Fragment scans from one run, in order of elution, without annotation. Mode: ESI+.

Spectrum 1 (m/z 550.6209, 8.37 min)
205.193 0.07
296.331 0.16
298.353 0.10
299.343 0.04
313.176 0.06
339.118 0.06
342.354 0.05
369.196 0.05
475.385 0.08
478.991 0.07
481.240 0.07
506.315 0.04
507.298 0.06
507.424 0.08
509.377 0.16
510.382 0.06
511.375 0.07
546.518 0.06
547.257 0.03
547.422 0.06
547.630 0.06
548.510 0.08
550.628 1.00

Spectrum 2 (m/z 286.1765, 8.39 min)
116.050 0.06
118.064 0.05
133.048 0.06
144.083 0.05
146.062 0.05
147.067 0.11
148.058 0.06
160.089 0.06
174.051 0.07
175.065 0.33
176.070 0.10
186.051 0.60
187.064 0.06
188.073 0.35
189.080 0.06
200.067 0.08
214.089 0.04
273.209 0.04
284.213 0.06
284.341 0.05
286.180 1.00

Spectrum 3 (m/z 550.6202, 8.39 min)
129.993 0.05
131.165 0.04
193.016 0.04
214.117 0.08
296.331 0.05
298.345 0.15
299.345 0.13
313.187 0.04
339.129 0.08
405.349 0.04
507.330 0.06
509.389 0.06
510.467 0.04
511.388 0.04
525.387 0.04
527.390 0.05
534.484 0.04
547.494 0.04
548.225 0.03
548.505 0.13
548.779 0.05
550.626 1.00

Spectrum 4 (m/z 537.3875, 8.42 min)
178.102 0.06
353.325 0.05
370.212 0.06
424.341 0.05
495.363 0.06
496.365 0.05
497.382 0.05
500.800 0.07
513.359 0.08
534.496 0.09
535.407 0.12
537.388 1.00

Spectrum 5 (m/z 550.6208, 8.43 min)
172.106 0.06
219.183 0.07
296.330 0.05
297.220 0.04
298.345 0.13
299.345 0.04
319.240 0.04
333.332 0.05
339.129 0.04
340.127 0.08
342.317 0.05
357.170 0.05
377.286 0.06
481.253 0.06
489.157 0.04
490.568 0.04
507.314 0.09
509.379 0.12
510.431 0.05
511.375 0.03
512.403 0.09
547.317 0.08
548.520 0.09
550.625 1.00

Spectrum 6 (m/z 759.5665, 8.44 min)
94.064 0.13
187.111 0.13
216.924 0.11
226.951 0.09
232.147 0.09
241.059 0.11
253.067 0.08
260.167 0.09
281.927 0.10
286.171 0.10
288.195 0.05
299.058 0.18
310.160 0.11
355.065 0.18
355.293 0.11
356.062 0.11
380.238 0.16
405.182 0.13
407.160 0.09
423.200 0.12
425.195 0.08
448.346 0.11
461.944 0.09
487.214 0.09
519.457 0.11
533.939 0.12
535.320 0.14
536.322 0.17
557.313 0.13
647.437 0.33
648.468 0.12
649.464 0.07
670.476 0.09
757.583 0.11
759.576 1.00

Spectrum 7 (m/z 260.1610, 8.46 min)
133.048 0.06
146.059 0.13
147.071 0.16
159.075 0.06
164.073 0.07
174.047 0.08
175.061 0.59
176.070 0.19
186.057 0.07
188.070 0.12
189.087 0.06
200.057 0.06
258.147 0.19
260.165 1.00

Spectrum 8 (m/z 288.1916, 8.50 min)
116.043 0.13
130.065 0.14
133.969 0.08
147.070 0.20
159.067 0.12
161.083 0.12
172.072 0.15
175.063 0.76
176.071 0.12
184.089 0.12
186.053 0.68
188.070 0.35
189.078 0.12
192.070 0.09
196.075 0.11
202.073 0.12
269.304 0.13
285.330 0.09
286.184 1.00

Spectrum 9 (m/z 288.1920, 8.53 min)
95.087 0.09
146.064 0.05
158.061 0.08
174.060 0.06
175.059 0.35
178.137 0.08
184.081 0.05
186.054 0.24
187.051 0.20
188.070 0.11
189.087 0.07
200.094 0.08
215.126 0.07
219.174 0.07
230.896 0.06
270.812 0.05
276.157 0.09
286.179 0.61
288.196 1.00

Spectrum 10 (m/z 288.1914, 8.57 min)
91.053 0.21
146.064 0.21
147.059 0.13
148.074 0.15
159.075 0.20
170.097 0.19
175.065 1.00
186.050 0.47
188.072 0.31
198.088 0.13
199.103 0.16
201.069 0.21
286.177 0.86

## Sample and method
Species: Pseudomonas aeruginosa
Mass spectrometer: microTOF LC
Genotype: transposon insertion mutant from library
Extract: ethyl acetate/methanol
Strain: PA14
Dataset: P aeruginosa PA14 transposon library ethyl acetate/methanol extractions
